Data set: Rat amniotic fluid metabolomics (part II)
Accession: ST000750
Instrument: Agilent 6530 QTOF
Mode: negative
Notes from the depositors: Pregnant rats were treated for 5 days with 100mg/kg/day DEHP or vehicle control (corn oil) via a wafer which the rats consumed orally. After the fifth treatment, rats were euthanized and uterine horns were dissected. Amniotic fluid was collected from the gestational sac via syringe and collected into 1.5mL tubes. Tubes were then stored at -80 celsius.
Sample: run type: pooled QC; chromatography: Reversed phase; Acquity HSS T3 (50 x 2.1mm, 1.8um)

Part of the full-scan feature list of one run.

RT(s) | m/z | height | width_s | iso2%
1331 | 116.929 | 2.2e4 | 6 | 8
1332 | 144.923 | 1.9e4 | 7 | -
1332 | 130.944 | 7.9e4 | 6 | 4
1332 | 100.934 | 5.9e4 | 6 | 4
1333 | 297.244 | 1.8e5 | 3 | -
1333 | 614.347 | 1.2e4 | 3 | -
1334 | 530.303 | 6.6e4 | 7 | 34
1334 | 365.270 | 3.2e4 | 3 | -
1334 | 626.278 | 1.4e4 | 8 | -
1334 | 540.333 | 1.1e6 | 6 | 5
1334 | 540.536 | 7.1e4 | 5 | -
1335 | 526.295 | 2.8e4 | 3 | 7
1336 | 452.280 | 2.2e5 | 3 | 4
1336 | 275.201 | 1.3e4 | 4 | -
1337 | 478.295 | 3.1e4 | 3 | -
1338 | 590.347 | 8.9e4 | 4 | 7
1338 | 608.319 | 2.0e4 | 5 | -
1338 | 502.294 | 1.9e4 | 3 | -
1338 | 251.201 | 2.3e4 | 3 | -
1339 | 481.351 | 1.7e4 | 4 | -
1339 | 365.269 | 1.7e4 | 4 | -
1340 | 614.346 | 1.9e4 | 3 | -
1340 | 116.928 | 2.0e4 | 21 | -
1341 | 526.295 | 1.3e4 | 3 | -
1343 | 566.347 | 7.8e5 | 5 | 6
1343 | 556.319 | 5.5e4 | 5 | 38
1343 | 652.293 | 1.3e4 | 5 | 15
1343 | 478.295 | 2.0e5 | 3 | 5
1343 | 634.334 | 2.3e4 | 6 | 9
1345 | 297.243 | 2.6e4 | 3 | -
1345 | 271.228 | 8.0e4 | 3 | -
1345 | 483.369 | 1.6e4 | 7 | -
1345 | 557.334 | 1.3e4 | 3 | -
1346 | 227.202 | 1.8e5 | 3 | 1
1346 | 295.191 | 2.4e4 | 3 | -
1346 | 327.127 | 2.4e4 | 3 | -
1346 | 538.336 | 2.0e4 | 2 | -
1346 | 273.209 | 1.6e4 | 3 | -
1347 | 524.337 | 8.8e4 | 3 | -
1347 | 436.285 | 7.2e4 | 3 | -
1347 | 616.363 | 1.7e4 | 3 | -
1348 | 389.251 | 2.7e4 | 2 | -
1348 | 399.275 | 1.7e4 | 3 | -
1348 | 554.347 | 1.0e5 | 3 | -
1348 | 544.318 | 1.4e4 | 3 | -
1349 | 301.218 | 2.3e5 | 3 | 3
1350 | 377.142 | 2.5e4 | 3 | 12
1350 | 671.268 | 2.5e4 | 3 | 37
1350 | 681.299 | 2.1e4 | 3 | -
1350 | 638.364 | 1.2e4 | 3 | -
1350 | 277.218 | 4.0e5 | 3 | 2
1350 | 526.352 | 9.8e4 | 3 | -
1350 | 345.205 | 2.2e4 | 4 | -
1350 | 516.322 | 1.5e4 | 3 | -
1350 | 758.569 | 1.2e4 | 3 | -
1351 | 592.362 | 2.2e4 | 3 | -
1351 | 437.327 | 1.7e4 | 5 | -
1351 | 327.255 | 1.1e4 | 6 | -
1352 | 465.358 | 3.6e4 | 3 | -
1352 | 517.389 | 2.9e4 | 3 | -
1353 | 462.302 | 2.7e4 | 3 | -
1353 | 568.363 | 1.9e5 | 4 | 6
1353 | 558.334 | 2.5e4 | 4 | -
1353 | 417.301 | 1.3e4 | 4 | -
1354 | 253.218 | 5.5e5 | 4 | 2
1354 | 321.205 | 4.1e4 | 4 | -
1354 | 353.143 | 3.1e4 | 4 | 12
1354 | 590.365 | 2.8e4 | 3 | -
1354 | 776.582 | 2.5e4 | 3 | 14
1354 | 480.311 | 2.3e4 | 3 | -
1354 | 299.224 | 2.3e4 | 3 | -
1354 | 529.424 | 2.0e4 | 3 | -
1354 | 591.382 | 1.8e4 | 3 | -
1354 | 599.507 | 1.7e4 | 4 | 15
1354 | 585.492 | 1.6e4 | 4 | 26
1354 | 393.297 | 1.2e4 | 10 | -
1354 | 636.353 | 1.2e4 | 4 | -
1354 | 311.169 | 4.1e4 | 13 | -
1354 | 372.117 | 1.4e4 | 3 | -
1356 | 552.368 | 6.8e4 | 3 | -
1356 | 130.944 | 8.6e4 | 14 | 5
1356 | 100.934 | 6.1e4 | 15 | -
1356 | 365.247 | 2.9e4 | 3 | -
1356 | 367.245 | 2.3e4 | 4 | 33
1356 | 381.261 | 1.5e4 | 8 | 44
1356 | 375.275 | 1.3e4 | 3 | -
1357 | 489.359 | 2.0e4 | 5 | -
1358 | 391.287 | 7.2e4 | 19 | -
1358 | 377.273 | 6.0e4 | 10 | 19
1358 | 636.351 | 2.4e4 | 4 | -
1358 | 431.317 | 1.3e4 | 3 | -
1358 | 558.334 | 4.3e4 | 5 | 35
1358 | 654.309 | 1.2e4 | 5 | 13
1359 | 568.363 | 6.8e5 | 4 | 6
1359 | 480.311 | 2.7e5 | 3 | 4
1359 | 241.217 | 2.3e4 | 3 | -
1360 | 327.234 | 5.3e5 | 3 | 3
1360 | 850.597 | 2.4e4 | 2 | 17
1360 | 395.222 | 1.4e4 | 3 | -
1361 | 826.597 | 4.8e4 | 3 | 14
